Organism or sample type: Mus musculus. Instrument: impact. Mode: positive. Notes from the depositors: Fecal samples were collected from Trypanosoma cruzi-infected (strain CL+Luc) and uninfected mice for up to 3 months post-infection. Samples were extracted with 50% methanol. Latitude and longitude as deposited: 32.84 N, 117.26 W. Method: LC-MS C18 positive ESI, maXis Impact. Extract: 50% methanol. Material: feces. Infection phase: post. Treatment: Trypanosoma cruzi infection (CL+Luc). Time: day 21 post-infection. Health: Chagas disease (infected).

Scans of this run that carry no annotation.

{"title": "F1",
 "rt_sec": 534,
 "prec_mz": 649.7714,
 "mzs": [117.0953, 99.0859, 108.0898, 175.1367, 157.1263, 647.4494, 264.2717, 133.0913, 625.4058, 233.1791, 186.0774, 647.4094, 115.0798, 625.7483],
 "intensities": [100.0, 67.5, 67.0, 60.2, 58.0, 38.6, 38.2, 38.0, 37.7, 33.6, 30.9, 28.2, 27.1, 25.9]}

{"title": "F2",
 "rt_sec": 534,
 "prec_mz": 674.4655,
 "mzs": [671.4583, 670.9631, 672.4109, 672.7365, 175.1378, 671.9616, 671.7541, 87.0487, 133.0906, 615.0778, 615.4188, 89.0641, 177.1165, 619.4267],
 "intensities": [100.0, 88.3, 73.7, 69.9, 52.7, 52.4, 38.9, 37.2, 36.3, 34.7, 31.1, 28.5, 26.1, 25.8]}

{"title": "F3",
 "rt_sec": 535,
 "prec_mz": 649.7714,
 "mzs": [117.0955, 175.1378, 264.2717, 233.1768, 647.4449, 115.0792, 87.0484, 144.0698, 157.1275, 133.0903, 186.0773, 177.1195, 297.0075, 204.0893],
 "intensities": [100.0, 88.3, 77.1, 64.8, 56.3, 54.2, 53.1, 49.7, 49.7, 47.7, 46.6, 34.6, 31.8, 31.0]}

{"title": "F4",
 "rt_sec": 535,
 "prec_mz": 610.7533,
 "mzs": [609.0331, 117.0950, 505.3311, 115.0792, 157.1262, 607.3800, 447.2882, 131.0762, 103.0433, 87.0494, 563.3745, 391.1940, 402.2385, 89.0642],
 "intensities": [100.0, 62.5, 52.8, 45.5, 37.5, 33.7, 30.5, 29.0, 28.5, 28.2, 27.3, 23.8, 23.8, 22.6]}

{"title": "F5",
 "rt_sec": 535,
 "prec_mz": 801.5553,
 "mzs": [117.0946, 175.1366, 157.1267, 447.2921, 233.1800, 99.0856, 108.0907, 651.3943, 781.8440, 186.1251, 291.2197, 115.0782, 505.3364, 166.1307],
 "intensities": [100.0, 93.2, 53.3, 43.6, 41.3, 38.2, 34.4, 33.3, 30.1, 28.3, 28.1, 26.0, 25.3, 22.6]}

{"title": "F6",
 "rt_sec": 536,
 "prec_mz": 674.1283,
 "mzs": [670.9618, 672.4095, 671.4602, 670.4507, 671.7559, 117.0944, 672.0822, 133.0915, 99.0851, 87.0489, 175.1351, 614.7451, 671.9661, 563.3785],
 "intensities": [100.0, 58.4, 54.7, 48.7, 36.7, 31.0, 28.6, 23.7, 23.2, 20.8, 20.2, 19.7, 19.4, 18.7]}

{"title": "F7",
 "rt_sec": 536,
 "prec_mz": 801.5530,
 "mzs": [117.0951, 175.1367, 99.0853, 108.0912, 233.1759, 767.4780, 389.2547, 709.4369, 157.1259, 535.3052, 447.2940, 115.0805, 651.4030, 505.3318],
 "intensities": [100.0, 70.1, 58.4, 47.8, 41.9, 41.9, 39.8, 35.3, 34.9, 28.0, 27.8, 24.7, 24.0, 21.3]}

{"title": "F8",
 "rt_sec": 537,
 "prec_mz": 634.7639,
 "mzs": [117.0953, 99.0854, 133.0902, 175.1387, 505.3147, 89.0643, 157.1281, 108.0889, 87.0504, 389.2510, 403.2432, 447.2932, 631.8944, 371.2502],
 "intensities": [100.0, 63.1, 57.9, 48.6, 45.5, 37.5, 30.5, 29.5, 29.2, 27.7, 27.4, 26.6, 26.1, 25.8]}

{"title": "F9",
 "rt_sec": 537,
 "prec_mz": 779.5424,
 "mzs": [117.0967, 175.1360, 108.0904, 99.0848, 375.2003, 157.1250, 103.0426, 722.1422, 433.2433, 776.8212, 607.3627, 693.9905, 115.0807, 233.1749],
 "intensities": [100.0, 85.0, 80.5, 68.8, 64.8, 59.8, 50.9, 50.9, 49.1, 45.1, 44.4, 43.9, 42.6, 37.4]}

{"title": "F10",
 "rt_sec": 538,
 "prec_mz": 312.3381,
 "mzs": [88.0810, 242.2888, 130.1313, 85.1080, 270.2806],
 "intensities": [100.0, 10.4, 8.3, 7.7, 7.7]}

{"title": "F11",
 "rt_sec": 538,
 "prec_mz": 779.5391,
 "mzs": [117.0940, 175.1351, 157.1274, 108.0909, 99.0861, 87.0492, 722.4786, 447.2964, 776.8408, 776.5041, 505.3368, 723.4487, 233.1812, 157.1080],
 "intensities": [100.0, 67.0, 57.7, 56.3, 53.0, 47.7, 46.0, 44.6, 38.8, 38.5, 37.1, 35.5, 34.8, 33.4]}

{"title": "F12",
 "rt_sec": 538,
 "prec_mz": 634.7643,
 "mzs": [117.0961, 175.1375, 115.0799, 233.1768, 389.2477, 505.3322, 99.0850, 177.1152, 133.0906, 451.2148, 447.2922, 631.4051, 108.0896, 157.1263],
 "intensities": [100.0, 89.5, 86.0, 84.3, 81.2, 80.7, 80.3, 76.4, 75.1, 69.0, 67.7, 67.7, 65.5, 65.1]}

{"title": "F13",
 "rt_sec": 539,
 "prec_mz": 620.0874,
 "mzs": [540.0067, 477.9883, 558.0146, 475.9959, 393.9764, 541.0039, 117.0946, 331.9552, 415.9728, 413.9808, 175.1365, 133.0892, 455.9900, 103.0441],
 "intensities": [100.0, 37.0, 26.7, 20.6, 18.2, 17.8, 17.7, 16.6, 16.0, 15.8, 15.8, 15.3, 14.5, 10.3]}

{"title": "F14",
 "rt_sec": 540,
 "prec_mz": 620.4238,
 "mzs": [540.0063, 477.9917, 558.0175, 393.9752, 455.9913, 117.0945, 413.9755, 175.1359, 475.9938, 447.2997, 115.0791, 389.2549, 415.9764, 541.0071],
 "intensities": [100.0, 33.5, 23.0, 20.4, 15.2, 15.1, 14.7, 13.8, 13.4, 12.8, 12.5, 11.7, 11.1, 11.0]}

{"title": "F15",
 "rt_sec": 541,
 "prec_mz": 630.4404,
 "mzs": [331.1051, 117.0933, 628.4042, 627.3989, 627.7312, 628.6588, 175.1361, 115.0802, 343.1065, 87.0490, 447.2947, 389.2508, 437.2346, 628.9028],
 "intensities": [100.0, 89.8, 87.8, 74.2, 68.5, 68.2, 67.3, 59.1, 59.1, 56.3, 46.9, 45.7, 41.8, 38.9]}

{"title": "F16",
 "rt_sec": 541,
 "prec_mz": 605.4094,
 "mzs": [117.0952, 603.4043, 505.3357, 175.1365, 586.3955, 389.2537, 87.0480, 157.1262, 447.2935, 133.0909, 115.0803, 309.1232, 99.0831, 377.1808],
 "intensities": [100.0, 99.8, 55.7, 50.1, 46.9, 45.4, 43.9, 38.2, 36.5, 33.5, 32.4, 29.2, 25.2, 21.7]}

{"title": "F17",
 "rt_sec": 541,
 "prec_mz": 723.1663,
 "mzs": [721.4939, 720.4721, 117.0951, 144.0803, 668.7759, 663.7829, 157.1250, 89.0636, 115.0802, 668.4470, 668.1241, 721.1229, 440.2690, 720.1218],
 "intensities": [100.0, 22.1, 20.7, 10.6, 9.9, 9.7, 8.2, 7.8, 7.4, 7.2, 7.1, 7.1, 7.0, 6.9]}

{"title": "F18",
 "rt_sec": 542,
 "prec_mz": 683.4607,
 "mzs": [117.0954, 175.1392, 505.3328, 132.1062, 447.2903, 133.0891, 331.2104, 115.0782, 664.4401, 681.4358, 389.2503, 108.0902, 89.0645, 210.0497],
 "intensities": [100.0, 78.8, 49.2, 47.8, 46.2, 41.9, 39.4, 38.3, 38.0, 37.4, 37.1, 35.3, 34.6, 33.2]}

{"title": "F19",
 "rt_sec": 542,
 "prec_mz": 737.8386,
 "mzs": [735.9899, 735.4821, 117.0953, 108.0904, 735.7737, 175.1358, 177.1144, 133.0909, 115.0786, 233.1807, 678.1151, 157.1263, 99.0846, 678.4648],
 "intensities": [100.0, 96.4, 65.2, 49.1, 48.4, 47.3, 45.8, 44.0, 37.8, 37.2, 37.2, 35.2, 34.7, 33.7]}

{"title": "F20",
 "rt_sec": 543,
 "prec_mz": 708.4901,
 "mzs": [706.4702, 706.9734, 133.0905, 117.0957, 175.1374, 367.3214, 233.1782, 670.9578, 99.0841, 705.4519, 115.0798, 706.7493, 649.1063, 144.0818],
 "intensities": [100.0, 86.5, 40.2, 34.0, 30.1, 30.0, 25.3, 23.9, 19.3, 19.3, 18.6, 17.2, 16.6, 15.8]}

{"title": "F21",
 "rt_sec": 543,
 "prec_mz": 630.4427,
 "mzs": [355.0720, 223.0669, 299.0642, 285.0128, 356.0735, 371.1039, 225.0456, 117.0956, 628.6602, 359.0317, 357.0681, 628.4057, 447.2940, 133.0899],
 "intensities": [100.0, 66.0, 41.8, 40.2, 31.6, 29.9, 25.9, 24.9, 23.2, 21.7, 20.3, 17.2, 14.2, 14.0]}

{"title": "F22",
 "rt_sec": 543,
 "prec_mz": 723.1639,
 "mzs": [721.4888, 668.7702, 664.1149, 663.4504, 720.4904, 175.1395, 233.1799, 117.0943, 721.0969, 720.9907, 99.0854, 663.7786, 115.0781, 668.4468],
 "intensities": [100.0, 30.1, 29.2, 25.9, 24.2, 23.9, 23.8, 22.5, 22.3, 21.4, 19.1, 18.7, 17.8, 16.8]}

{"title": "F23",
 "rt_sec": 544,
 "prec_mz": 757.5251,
 "mzs": [117.0959, 175.1370, 447.2981, 755.4500, 115.0784, 754.4810, 389.2546, 505.3268, 563.3701, 99.0838, 755.1122, 389.2146, 729.0055, 728.4949],
 "intensities": [100.0, 62.1, 59.0, 48.8, 44.5, 44.0, 39.4, 38.6, 37.5, 34.6, 33.8, 32.0, 31.2, 30.5]}

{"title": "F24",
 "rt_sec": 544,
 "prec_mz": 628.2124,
 "mzs": [355.0715, 223.0668, 299.0643, 285.0121, 356.0730, 359.0304, 225.0467, 371.1019, 357.0708, 300.0654, 224.0683, 281.0526, 360.0308, 372.1043],
 "intensities": [100.0, 59.0, 52.4, 41.1, 34.1, 29.0, 28.6, 23.8, 22.6, 14.3, 12.9, 10.9, 10.2, 9.2]}

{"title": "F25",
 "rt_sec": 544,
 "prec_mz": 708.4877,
 "mzs": [706.4688, 706.9699, 648.7675, 649.0987, 117.0956, 133.0895, 706.7490, 144.0814, 177.1140, 87.0497, 649.4423, 89.0639, 157.1267, 175.1367],
 "intensities": [100.0, 63.1, 60.4, 60.4, 55.6, 50.4, 40.9, 39.1, 38.0, 36.1, 29.8, 28.6, 27.0, 27.0]}

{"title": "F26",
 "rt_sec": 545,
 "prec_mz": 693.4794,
 "mzs": [175.1381, 691.0953, 89.0650, 133.0898, 634.0975, 691.7519, 634.4333, 117.0946, 690.7704, 233.1767, 177.1176, 115.0797, 389.2400, 447.2883],
 "intensities": [100.0, 78.9, 63.7, 60.0, 58.6, 54.7, 50.3, 47.5, 47.5, 47.0, 45.2, 44.4, 41.5, 39.3]}

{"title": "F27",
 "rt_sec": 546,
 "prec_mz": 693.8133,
 "mzs": [634.0948, 691.4327, 117.0959, 133.0886, 690.7630, 692.0846, 691.7530, 691.1074, 447.2916, 177.1160, 634.7703, 175.1354, 233.1789, 157.1248],
 "intensities": [100.0, 87.9, 87.7, 85.1, 84.0, 84.0, 78.3, 77.6, 62.2, 48.4, 46.2, 45.3, 43.1, 40.5]}

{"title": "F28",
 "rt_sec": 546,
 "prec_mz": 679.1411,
 "mzs": [117.0955, 175.1377, 99.0837, 676.0952, 676.4243, 133.0884, 157.1271, 87.0484, 177.1171, 676.7564, 447.2884, 115.0800, 677.0848, 89.0650],
 "intensities": [100.0, 71.0, 67.8, 63.8, 60.7, 52.2, 51.4, 50.3, 48.4, 48.3, 42.4, 42.2, 40.3, 38.9]}

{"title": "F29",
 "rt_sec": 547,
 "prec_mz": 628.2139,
 "mzs": [625.0731, 355.0716, 624.7369, 625.4055, 299.0654, 285.0124, 223.0673, 356.0724, 625.7430, 357.0703, 371.1016, 225.0495, 359.0309, 626.0732],
 "intensities": [100.0, 99.4, 67.6, 66.7, 60.5, 54.2, 48.7, 37.4, 34.5, 27.1, 25.5, 23.1, 20.4, 15.7]}

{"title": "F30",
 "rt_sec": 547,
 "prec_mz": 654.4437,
 "mzs": [117.0954, 133.0904, 157.1258, 99.0841, 89.0639, 175.1376, 447.2929, 651.4052, 389.2505, 115.0790, 563.3730, 505.3398, 233.1785, 634.7511],
 "intensities": [100.0, 62.9, 50.2, 44.8, 42.2, 40.7, 39.7, 38.0, 37.7, 35.5, 25.7, 25.5, 23.9, 23.0]}

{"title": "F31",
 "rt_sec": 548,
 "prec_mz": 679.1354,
 "mzs": [175.1367, 677.4556, 115.0802, 133.0907, 117.0950, 676.1846, 676.4332, 677.0735, 99.0856, 676.0960, 676.7631, 233.1785, 177.1154, 447.2914],
 "intensities": [100.0, 71.3, 70.4, 69.3, 68.6, 66.0, 64.7, 63.5, 55.5, 53.7, 52.6, 49.8, 45.9, 36.7]}

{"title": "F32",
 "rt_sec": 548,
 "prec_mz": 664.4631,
 "mzs": [117.0950, 175.1356, 99.0857, 133.0889, 661.4183, 87.0493, 233.1778, 527.3185, 661.7505, 662.4169, 389.2496, 505.3316, 469.2862, 585.3570],
 "intensities": [100.0, 100.0, 82.9, 80.1, 78.0, 62.1, 58.3, 52.5, 52.5, 52.2, 51.1, 47.0, 45.0, 43.8]}

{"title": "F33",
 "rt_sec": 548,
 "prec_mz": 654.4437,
 "mzs": [117.0947, 133.0896, 447.2916, 175.1361, 563.3751, 89.0656, 99.0852, 115.0813, 505.3267, 233.1722, 87.0485, 157.1263, 389.2502, 407.1930],
 "intensities": [100.0, 93.4, 60.8, 52.5, 51.1, 50.9, 48.7, 46.9, 45.6, 39.2, 38.7, 36.5, 32.5, 30.8]}

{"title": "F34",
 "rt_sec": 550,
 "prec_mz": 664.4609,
 "mzs": [117.0958, 661.4191, 609.4196, 177.1162, 175.1380, 99.0841, 133.0897, 609.7474, 115.0801, 389.2495, 563.3792, 447.2977, 662.0946, 103.0434],
 "intensities": [100.0, 58.0, 46.5, 44.9, 42.4, 39.8, 35.4, 33.2, 32.9, 28.7, 28.5, 28.0, 26.6, 25.9]}

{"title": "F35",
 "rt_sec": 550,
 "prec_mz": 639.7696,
 "mzs": [117.0951, 175.1371, 133.0918, 447.2980, 389.2540, 233.1826, 620.0738, 255.1606, 87.0511, 115.0779, 483.2933, 157.1114, 621.4080, 89.0656],
 "intensities": [100.0, 73.3, 66.7, 53.3, 45.3, 45.0, 39.0, 38.0, 36.8, 35.1, 30.2, 27.7, 27.5, 26.7]}

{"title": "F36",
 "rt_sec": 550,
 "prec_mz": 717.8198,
 "mzs": [389.2542, 447.2966, 117.0956, 175.1358, 621.4189, 505.3364, 563.3801, 233.1804, 133.0902, 99.0847, 448.2974, 622.4225, 679.4620, 693.4529],
 "intensities": [100.0, 93.7, 78.5, 68.6, 61.9, 59.6, 55.1, 42.2, 41.2, 37.5, 34.9, 32.5, 32.5, 31.3]}

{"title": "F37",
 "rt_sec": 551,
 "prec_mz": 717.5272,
 "mzs": [447.2951, 389.2523, 117.0959, 563.3753, 505.3354, 175.1366, 621.4199, 679.4591, 99.0851, 115.0787, 233.1811, 313.2005, 331.2093, 564.3808],
 "intensities": [100.0, 94.5, 85.5, 77.4, 64.5, 63.1, 46.9, 44.0, 33.3, 32.5, 32.1, 30.4, 28.0, 28.0]}

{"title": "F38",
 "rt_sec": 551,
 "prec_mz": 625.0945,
 "mzs": [622.0291, 623.0334, 540.0078, 558.0174, 477.9900, 117.0949, 475.9968, 415.9753],
 "intensities": [100.0, 16.0, 9.8, 3.7, 3.1, 2.5, 2.2, 2.0]}

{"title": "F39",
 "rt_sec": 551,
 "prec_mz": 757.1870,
 "mzs": [702.7944, 117.0972, 157.1250, 703.1262, 754.7748, 133.0921, 742.4872, 755.4910, 115.0786, 144.0828, 99.0836, 697.7946, 177.1199, 755.1534],
 "intensities": [100.0, 90.2, 89.6, 75.2, 64.4, 62.7, 61.8, 60.8, 57.5, 55.6, 53.9, 50.7, 48.7, 48.4]}

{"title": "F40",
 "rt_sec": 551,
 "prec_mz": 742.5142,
 "mzs": [175.1371, 117.0962, 133.0903, 144.0811, 177.1155, 739.4663, 115.0805, 99.0861, 683.1243, 447.2913, 157.1257, 599.4324, 87.0494, 739.8071],
 "intensities": [100.0, 99.0, 78.3, 59.6, 53.9, 53.9, 51.4, 48.9, 48.5, 45.7, 45.1, 44.1, 43.6, 41.1]}

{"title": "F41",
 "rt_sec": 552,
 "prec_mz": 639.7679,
 "mzs": [117.0954, 133.0901, 175.1371, 99.0851, 389.2514, 447.2914, 103.0433, 636.4265, 396.2357, 637.4200, 108.0911, 157.1232, 505.3393, 563.3764],
 "intensities": [100.0, 88.8, 68.9, 53.4, 49.7, 46.2, 41.7, 38.7, 34.3, 31.3, 30.9, 29.8, 29.6, 27.7]}

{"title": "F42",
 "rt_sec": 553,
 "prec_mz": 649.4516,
 "mzs": [133.0903, 157.1274, 117.0958, 233.1775, 447.2955, 389.2559, 563.3777, 175.1341, 505.3350, 87.0488, 99.0856, 647.0854, 646.7377, 495.2770],
 "intensities": [100.0, 71.0, 70.2, 69.1, 66.7, 63.6, 59.9, 55.0, 54.6, 50.2, 46.3, 45.4, 43.0, 40.3]}

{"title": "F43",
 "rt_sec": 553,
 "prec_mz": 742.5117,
 "mzs": [117.0949, 133.0899, 175.1363, 688.4505, 682.7975, 99.0852, 688.1090, 683.1249, 115.0791, 740.7727, 739.1342, 740.4583, 739.4528, 177.1149],
 "intensities": [100.0, 84.0, 72.9, 66.3, 53.8, 50.1, 48.7, 48.3, 43.5, 42.1, 41.4, 41.4, 40.6, 38.5]}

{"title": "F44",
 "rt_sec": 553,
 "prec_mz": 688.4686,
 "mzs": [664.4391, 117.0956, 175.1362, 664.7745, 115.0811, 505.3263, 99.0851, 133.0908, 685.4322, 621.4149, 634.7443, 89.0646, 391.2357, 684.9740],
 "intensities": [100.0, 95.8, 91.7, 82.8, 77.3, 72.6, 66.2, 53.8, 53.2, 51.9, 51.9, 50.9, 50.0, 47.1]}

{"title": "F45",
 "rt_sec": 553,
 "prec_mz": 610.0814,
 "mzs": [117.0943, 447.2903, 175.1376, 389.2507, 157.1260, 355.0726, 87.0476, 331.2162, 103.0421, 391.1966, 357.0726, 563.3771, 590.7252, 371.2410],
 "intensities": [100.0, 81.9, 73.5, 69.4, 54.7, 54.4, 52.8, 51.6, 50.0, 40.3, 40.0, 36.2, 36.0, 35.6]}

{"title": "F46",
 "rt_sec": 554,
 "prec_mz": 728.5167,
 "mzs": [726.7971, 117.0950, 447.2939, 175.1364, 389.2520, 668.4468, 673.4388, 563.3785, 673.7711, 99.0850, 725.4609, 133.0901, 668.1118, 679.4590],
 "intensities": [100.0, 73.8, 65.2, 64.2, 58.6, 47.2, 40.7, 37.5, 35.6, 35.1, 34.9, 33.6, 31.6, 31.1]}

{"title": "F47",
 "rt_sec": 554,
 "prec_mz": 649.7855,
 "mzs": [117.0954, 175.1378, 389.2517, 447.2993, 177.1187, 505.3339, 563.3730, 99.0845, 647.4299, 437.2352, 87.0483, 313.2021, 495.2858, 133.0890],
 "intensities": [100.0, 78.8, 64.6, 61.2, 58.1, 50.5, 45.3, 45.0, 42.3, 41.0, 38.6, 32.9, 32.3, 28.9]}

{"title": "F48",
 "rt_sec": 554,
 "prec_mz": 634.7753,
 "mzs": [632.1566, 631.9051, 632.4069, 632.6575, 117.0951, 175.1366, 389.2563, 447.2875, 632.0654, 633.1526, 505.3277, 87.0492, 133.0920, 563.3729],
 "intensities": [100.0, 91.1, 90.4, 55.1, 43.6, 35.5, 22.4, 22.3, 21.1, 20.5, 19.4, 18.9, 17.4, 17.4]}

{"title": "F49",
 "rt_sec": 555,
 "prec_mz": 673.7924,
 "mzs": [117.0966, 649.7691, 649.4257, 670.4586, 175.1361, 670.9601, 115.0792, 133.0898, 87.0490, 99.0827, 650.0983, 671.4651, 620.4121, 389.2472],
 "intensities": [100.0, 92.9, 81.6, 74.2, 62.3, 53.9, 53.6, 49.4, 48.3, 46.5, 39.9, 39.2, 38.8, 37.7]}

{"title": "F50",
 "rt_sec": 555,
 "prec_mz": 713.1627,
 "mzs": [117.0947, 115.0793, 389.2532, 99.0850, 133.0894, 710.1207, 710.4463, 87.0483, 563.3790, 653.7696, 447.2983, 157.1256, 505.3361, 175.1353],
 "intensities": [100.0, 84.4, 64.0, 58.6, 58.3, 57.8, 57.2, 54.1, 53.8, 53.8, 52.5, 52.1, 51.5, 50.7]}

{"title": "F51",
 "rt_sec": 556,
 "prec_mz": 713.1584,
 "mzs": [117.0952, 175.1362, 99.0850, 115.0798, 711.4301, 389.2525, 157.1245, 710.4468, 447.2929, 710.1121, 505.3411, 710.7849, 133.0907, 711.1170],
 "intensities": [100.0, 68.1, 65.5, 62.7, 58.0, 53.8, 53.5, 53.0, 52.7, 52.6, 51.2, 46.0, 42.8, 42.3]}

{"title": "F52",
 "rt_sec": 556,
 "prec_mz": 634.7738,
 "mzs": [632.4137, 632.1584, 117.0949, 447.2946, 632.6582, 389.2464, 633.1569, 505.3322, 631.9088, 621.4107, 133.0900, 157.1268, 115.0788, 87.0496],
 "intensities": [100.0, 76.7, 70.6, 60.8, 52.1, 50.5, 45.6, 42.7, 40.9, 40.8, 38.5, 34.6, 34.3, 32.2]}

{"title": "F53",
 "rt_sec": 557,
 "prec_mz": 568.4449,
 "mzs": [145.1052, 476.3665, 159.1208, 119.0901, 133.1062, 209.1352, 197.1356, 566.0348, 173.1363, 566.3692, 183.1208, 566.7073, 171.1196, 175.1510],
 "intensities": [100.0, 76.1, 69.9, 60.2, 59.2, 57.9, 56.9, 56.7, 53.8, 52.8, 48.3, 47.7, 46.3, 45.7]}

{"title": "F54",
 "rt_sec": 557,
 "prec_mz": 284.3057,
 "mzs": [84.0859, 266.2880, 83.0910, 70.0702, 97.1055, 98.1015, 267.2948, 69.0746, 81.0764, 95.0926, 85.1076, 214.2188],
 "intensities": [100.0, 73.2, 42.3, 31.8, 29.5, 19.0, 18.3, 17.8, 14.3, 13.9, 13.6, 9.0]}

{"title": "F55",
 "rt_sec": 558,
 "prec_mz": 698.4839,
 "mzs": [695.4501, 695.7760, 696.1082, 175.1373, 133.0898, 115.0802, 99.0859, 117.0953, 696.4473, 695.9858, 157.1267, 447.2954, 87.0486, 389.2484],
 "intensities": [100.0, 77.5, 64.6, 63.5, 62.1, 57.5, 50.7, 49.6, 48.1, 39.8, 39.4, 38.2, 37.1, 36.7]}

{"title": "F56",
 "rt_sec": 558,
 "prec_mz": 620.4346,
 "mzs": [540.0065, 477.9951, 558.0190, 475.9938, 563.3786, 389.2533, 117.0949, 393.9738, 349.1860, 455.9864, 505.3344, 447.2904, 175.1366, 415.9714],
 "intensities": [100.0, 31.6, 26.8, 23.5, 21.3, 20.5, 20.5, 18.7, 16.7, 15.9, 14.6, 14.0, 13.7, 13.3]}

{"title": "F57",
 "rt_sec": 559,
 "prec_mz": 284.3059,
 "mzs": [266.2877, 84.0855, 83.0908, 97.1046, 70.0720, 69.0766, 267.2922, 233.9076],
 "intensities": [100.0, 65.8, 32.4, 31.5, 23.4, 18.3, 15.7, 14.1]}

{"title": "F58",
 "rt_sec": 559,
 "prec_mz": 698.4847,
 "mzs": [117.0946, 175.1368, 695.4342, 696.7574, 157.1281, 133.0914, 99.0844, 177.1165, 87.0485, 695.7687, 521.3325, 643.7769, 696.1084, 696.4297],
 "intensities": [100.0, 93.5, 84.9, 69.0, 62.8, 62.0, 56.6, 52.6, 51.8, 50.5, 47.2, 45.4, 45.2, 43.1]}

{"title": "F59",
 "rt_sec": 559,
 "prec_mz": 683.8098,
 "mzs": [681.0980, 117.0949, 681.7549, 133.0877, 175.1372, 389.2481, 680.7658, 87.0488, 628.7576, 447.2914, 99.0857, 629.0972, 89.0656, 157.1234],
 "intensities": [100.0, 99.7, 83.6, 76.7, 69.0, 67.1, 64.5, 63.8, 63.0, 61.5, 60.8, 59.8, 59.5, 53.3]}

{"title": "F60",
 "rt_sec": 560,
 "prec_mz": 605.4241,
 "mzs": [117.0956, 175.1382, 505.3373, 603.4069, 389.2525, 447.2978, 133.0900, 563.3824, 115.0809, 479.2812, 87.0498, 331.2126, 537.3248, 177.1169],
 "intensities": [100.0, 64.6, 62.5, 51.7, 43.9, 42.2, 41.1, 40.5, 38.1, 37.3, 32.2, 30.8, 30.0, 29.9]}

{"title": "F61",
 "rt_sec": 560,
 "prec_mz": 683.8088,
 "mzs": [680.7615, 117.0961, 133.0902, 628.7621, 87.0494, 629.0959, 177.1171, 175.1367, 682.0696, 99.0836, 629.4254, 89.0648, 157.1263, 115.0793],
 "intensities": [100.0, 98.5, 92.4, 85.3, 82.1, 65.7, 60.5, 55.3, 52.9, 51.1, 49.4, 48.9, 48.1, 47.4]}

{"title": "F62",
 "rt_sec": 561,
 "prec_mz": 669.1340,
 "mzs": [117.0955, 666.4282, 175.1373, 666.0930, 667.4167, 87.0494, 666.7604, 133.0901, 157.1261, 667.0828, 99.0863, 115.0793, 389.2506, 177.1161],
 "intensities": [100.0, 82.9, 60.7, 58.3, 57.1, 51.7, 51.7, 48.1, 47.4, 43.2, 42.9, 40.7, 39.8, 37.7]}

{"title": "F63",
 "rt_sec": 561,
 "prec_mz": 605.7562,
 "mzs": [447.3028, 603.4094, 117.0936, 389.2571, 115.0781, 175.1395, 331.2141, 99.0835, 377.2190, 157.1073, 461.2982, 133.0901, 87.0496, 505.3351],
 "intensities": [100.0, 99.2, 85.7, 78.3, 77.2, 72.9, 60.8, 58.7, 56.6, 55.9, 55.9, 55.5, 54.8, 53.0]}

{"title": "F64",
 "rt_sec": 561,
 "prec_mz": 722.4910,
 "mzs": [669.1111, 668.7783, 669.4442, 698.4565, 698.1277, 175.1380, 117.0954, 115.0794, 157.1275, 99.0841, 669.7853, 103.0436, 699.1324, 447.2989],
 "intensities": [100.0, 61.5, 52.1, 52.1, 48.5, 35.1, 25.2, 23.2, 22.2, 21.3, 20.3, 19.5, 17.2, 16.9]}

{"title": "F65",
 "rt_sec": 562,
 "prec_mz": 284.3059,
 "mzs": [266.2868, 84.0862, 83.0910, 70.0706, 267.2921, 97.1059, 98.1018, 111.1228, 69.0753, 252.2700, 96.0876, 126.1324, 71.0911, 238.2582],
 "intensities": [100.0, 57.3, 35.2, 29.5, 22.5, 15.2, 13.7, 10.8, 9.4, 8.8, 8.5, 8.4, 8.3, 6.9]}

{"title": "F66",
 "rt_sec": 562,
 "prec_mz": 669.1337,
 "mzs": [666.0916, 87.0489, 117.0940, 389.2560, 666.7520, 666.4379, 115.0789, 133.0896, 175.1360, 99.0858, 447.2914, 177.1150, 393.2113, 667.4227],
 "intensities": [100.0, 99.3, 80.6, 79.5, 77.5, 77.3, 74.1, 73.9, 72.3, 69.7, 69.7, 64.8, 49.7, 49.7]}

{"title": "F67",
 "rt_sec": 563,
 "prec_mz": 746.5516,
 "mzs": [117.0951, 563.3765, 175.1364, 447.2941, 505.3372, 389.2530, 679.4599, 621.4206, 157.1246, 737.5054, 115.0801, 233.1782, 313.2004, 622.4259],
 "intensities": [100.0, 90.9, 90.7, 90.7, 87.0, 86.6, 61.1, 60.2, 49.5, 45.8, 39.8, 38.1, 37.5, 35.1]}

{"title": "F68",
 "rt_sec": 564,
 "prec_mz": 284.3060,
 "mzs": [84.0866, 266.2874, 83.0913, 70.0699, 97.1064, 69.0740, 267.2918, 98.1023, 95.0902, 252.2715, 85.1080, 140.1474],
 "intensities": [100.0, 94.2, 57.8, 47.0, 37.1, 23.7, 23.6, 22.5, 12.7, 12.1, 10.4, 10.1]}

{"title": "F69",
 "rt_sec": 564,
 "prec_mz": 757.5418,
 "mzs": [175.1376, 117.0943, 447.2945, 389.2522, 505.3348, 698.4614, 563.3781, 679.4578, 233.1780, 621.4229, 737.5016, 133.0888, 157.1248, 157.1069],
 "intensities": [100.0, 86.6, 82.6, 71.7, 67.1, 63.5, 53.2, 51.1, 50.0, 49.9, 48.5, 44.9, 44.6, 41.7]}

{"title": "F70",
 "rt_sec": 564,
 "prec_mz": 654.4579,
 "mzs": [505.3386, 117.0944, 651.4149, 133.0906, 175.1366, 389.2529, 99.0860, 625.3785, 115.0799, 567.3439, 651.7440, 157.1244, 447.2880, 391.2301],
 "intensities": [100.0, 93.0, 88.1, 82.2, 77.1, 73.6, 61.4, 53.5, 51.9, 48.4, 46.9, 46.7, 46.3, 46.2]}

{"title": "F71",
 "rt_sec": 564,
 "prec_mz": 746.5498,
 "mzs": [621.4212, 389.2519, 447.2951, 563.3782, 117.0953, 505.3359, 175.1363, 679.4620, 737.4994, 157.1257, 115.0788, 233.1777, 99.0852, 331.2099],
 "intensities": [100.0, 99.3, 97.5, 89.2, 86.8, 84.0, 75.9, 55.9, 48.8, 46.4, 42.9, 38.6, 38.4, 37.4]}

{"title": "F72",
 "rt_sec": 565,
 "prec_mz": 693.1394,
 "mzs": [668.7756, 117.0950, 669.1133, 639.7654, 389.2533, 669.4477, 639.4272, 447.2924, 99.0856, 505.3374, 455.2705, 115.0793, 233.1803, 691.4564],
 "intensities": [100.0, 90.6, 82.7, 59.5, 59.4, 58.3, 56.7, 53.9, 46.6, 45.7, 45.0, 40.6, 37.6, 36.7]}

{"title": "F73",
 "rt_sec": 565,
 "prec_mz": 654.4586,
 "mzs": [175.1365, 117.0956, 389.2527, 447.2933, 505.3309, 133.0892, 99.0846, 115.0800, 233.1803, 563.3746, 89.0657, 625.3807, 621.4131, 87.0493],
 "intensities": [100.0, 81.1, 78.4, 75.6, 67.5, 51.4, 50.2, 50.1, 49.6, 49.0, 44.9, 44.9, 44.6, 44.4]}

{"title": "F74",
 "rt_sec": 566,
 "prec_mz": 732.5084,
 "mzs": [554.5170, 117.0950, 175.1369, 572.5272, 282.2822, 157.1266, 133.0907, 729.4951, 729.0054, 108.0898, 115.0802, 233.1769, 729.4661, 555.5192],
 "intensities": [100.0, 75.4, 60.4, 52.0, 49.3, 48.9, 44.8, 41.2, 39.8, 36.5, 36.5, 34.4, 34.4, 34.1]}

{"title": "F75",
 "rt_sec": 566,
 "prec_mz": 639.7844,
 "mzs": [447.2943, 389.2529, 117.0958, 89.0650, 349.1839, 87.0482, 133.0899, 637.0736, 636.1669, 636.7346, 581.3539, 233.1808, 636.4096, 523.3069],
 "intensities": [100.0, 96.1, 93.1, 85.0, 79.5, 76.7, 76.7, 76.1, 73.6, 72.8, 72.2, 70.8, 70.8, 70.3]}

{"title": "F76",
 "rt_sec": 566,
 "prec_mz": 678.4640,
 "mzs": [654.1031, 117.0964, 654.4394, 447.2961, 654.7733, 115.0799, 175.1353, 389.2521, 87.0499, 505.3388, 313.2044, 157.1272, 346.1967, 99.0849],
 "intensities": [100.0, 94.5, 86.1, 69.1, 57.7, 51.8, 50.6, 46.0, 41.6, 38.8, 37.0, 32.8, 32.7, 31.7]}

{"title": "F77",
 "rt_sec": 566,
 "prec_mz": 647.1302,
 "mzs": [644.0892, 644.4223, 644.7546, 117.0958, 447.2912, 645.0865, 389.2465, 505.3322, 133.0902, 175.1369, 407.2248, 157.1254, 645.4975, 563.3638],
 "intensities": [100.0, 75.6, 66.3, 63.0, 53.1, 41.5, 33.4, 31.8, 31.6, 30.8, 24.1, 20.3, 19.3, 18.5]}

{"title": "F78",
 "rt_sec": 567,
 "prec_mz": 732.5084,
 "mzs": [117.0960, 175.1379, 133.0892, 115.0799, 729.4792, 99.0846, 554.5167, 108.0895, 87.0474, 282.2801, 678.1083, 678.4451, 729.0013, 157.1255],
 "intensities": [100.0, 91.9, 81.1, 80.3, 79.0, 76.0, 68.8, 67.8, 64.0, 61.7, 57.7, 54.7, 53.3, 50.9]}

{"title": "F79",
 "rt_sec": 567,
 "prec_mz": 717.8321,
 "mzs": [117.0946, 715.1230, 175.1383, 714.7954, 115.0803, 157.1258, 715.4612, 99.0852, 715.7609, 716.1031, 133.0893, 87.0489, 447.2958, 233.1762],
 "intensities": [100.0, 77.5, 69.5, 67.3, 59.0, 56.5, 55.4, 48.7, 48.7, 47.4, 41.5, 40.1, 40.1, 38.8]}

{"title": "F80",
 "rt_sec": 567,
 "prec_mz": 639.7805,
 "mzs": [117.0953, 175.1381, 447.2920, 636.1631, 389.2488, 505.3358, 349.1853, 115.0798, 157.1253, 563.3760, 233.1756, 581.3523, 636.4210, 133.0894],
 "intensities": [100.0, 97.2, 71.2, 71.0, 59.0, 58.9, 56.8, 56.0, 55.7, 47.9, 45.3, 43.0, 41.2, 38.7]}

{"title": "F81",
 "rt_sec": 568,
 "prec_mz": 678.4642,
 "mzs": [654.4362, 175.1364, 654.0983, 87.0488, 117.0958, 654.7706, 115.0788, 625.0865, 99.0838, 447.2977, 389.2526, 133.0906, 675.9250, 624.7477],
 "intensities": [100.0, 85.3, 69.5, 64.8, 58.9, 49.5, 47.9, 46.6, 42.8, 40.2, 40.1, 38.9, 36.9, 33.2]}

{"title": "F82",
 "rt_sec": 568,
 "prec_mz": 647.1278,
 "mzs": [644.0851, 644.7546, 644.4171, 447.2868, 117.0956, 645.0854, 157.1264, 505.3310, 175.1357, 563.3733, 625.0832, 389.2505, 621.4199, 349.1855],
 "intensities": [100.0, 98.8, 84.4, 57.3, 56.1, 55.8, 46.2, 44.7, 43.1, 42.9, 42.6, 40.9, 40.8, 39.1]}

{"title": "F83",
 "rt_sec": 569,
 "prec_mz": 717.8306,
 "mzs": [117.0946, 177.1149, 716.0976, 714.7794, 133.0883, 663.4301, 115.0785, 175.1365, 99.0843, 157.1269, 715.4625, 715.1222, 389.2472, 663.7657],
 "intensities": [100.0, 60.4, 60.4, 59.2, 58.4, 58.3, 55.1, 52.1, 51.7, 51.3, 51.3, 45.7, 41.7, 39.4]}

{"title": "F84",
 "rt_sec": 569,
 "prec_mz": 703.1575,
 "mzs": [700.4448, 117.0953, 700.1135, 87.0494, 99.0856, 648.1091, 133.0910, 700.7808, 175.1373, 389.2538, 177.1152, 115.0803, 648.4405, 157.1261],
 "intensities": [100.0, 95.7, 80.5, 77.8, 66.8, 66.6, 63.4, 61.9, 61.7, 54.9, 49.4, 47.6, 47.4, 45.9]}

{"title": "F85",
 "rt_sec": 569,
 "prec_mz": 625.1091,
 "mzs": [622.0296, 623.0316, 540.0068, 477.9882, 558.0148, 117.0958, 175.1371, 389.2543, 475.9925, 447.2930, 505.3343],
 "intensities": [100.0, 17.1, 8.5, 4.2, 4.1, 4.0, 3.2, 2.5, 2.5, 2.1, 2.1]}

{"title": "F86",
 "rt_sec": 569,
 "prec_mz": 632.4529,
 "mzs": [629.4090, 117.0957, 629.7473, 630.0796, 447.2939, 630.4095, 389.2514, 505.3361, 133.0907, 313.2014, 186.1271, 175.1368, 603.4108, 305.1615],
 "intensities": [100.0, 90.4, 78.6, 77.8, 61.1, 59.6, 50.2, 43.7, 42.5, 39.2, 34.6, 33.5, 30.5, 29.9]}

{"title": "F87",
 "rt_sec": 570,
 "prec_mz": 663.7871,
 "mzs": [639.4258, 117.0955, 661.4554, 639.7573, 640.0947, 447.2956, 99.0853, 175.1366, 389.2512, 661.9520, 393.2116, 644.1021, 610.4062, 505.3338],
 "intensities": [100.0, 77.9, 73.8, 73.0, 53.6, 50.3, 48.6, 42.8, 39.2, 38.7, 37.9, 36.8, 35.1, 34.6]}

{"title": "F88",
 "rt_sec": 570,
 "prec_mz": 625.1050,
 "mzs": [622.0292, 623.0342, 540.0069, 117.0947, 477.9921, 558.0150, 175.1369, 475.9950, 447.2955, 389.2531, 455.9873],
 "intensities": [100.0, 14.3, 9.9, 3.7, 3.7, 3.3, 3.1, 2.9, 2.6, 2.2, 2.0]}

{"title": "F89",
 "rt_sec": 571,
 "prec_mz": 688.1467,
 "mzs": [685.4365, 685.7675, 117.0951, 87.0494, 684.4724, 686.1082, 133.0912, 175.1355, 684.9749, 157.1262, 233.1776, 99.0846, 684.7551, 686.4202],
 "intensities": [100.0, 90.2, 85.7, 61.9, 61.1, 58.3, 54.2, 51.2, 48.4, 48.2, 41.8, 36.5, 36.5, 31.9]}

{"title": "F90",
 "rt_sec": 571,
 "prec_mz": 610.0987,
 "mzs": [117.0951, 389.2542, 447.2940, 175.1365, 99.0859, 319.1767, 493.3021, 87.0485, 505.3304, 551.3416, 177.1178, 563.3766, 157.1239, 435.2580],
 "intensities": [100.0, 89.8, 66.1, 52.3, 40.9, 39.8, 39.8, 39.4, 38.5, 38.3, 37.3, 36.7, 36.0, 36.0]}

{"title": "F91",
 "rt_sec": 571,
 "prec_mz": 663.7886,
 "mzs": [661.4357, 660.9290, 661.1738, 117.0949, 133.0898, 639.7587, 447.2902, 661.9390, 115.0803, 661.6832, 505.3305, 87.0497, 233.1776, 89.0646],
 "intensities": [100.0, 50.8, 46.6, 37.8, 34.2, 28.9, 28.1, 27.8, 25.8, 24.8, 24.1, 23.0, 21.7, 20.1]}
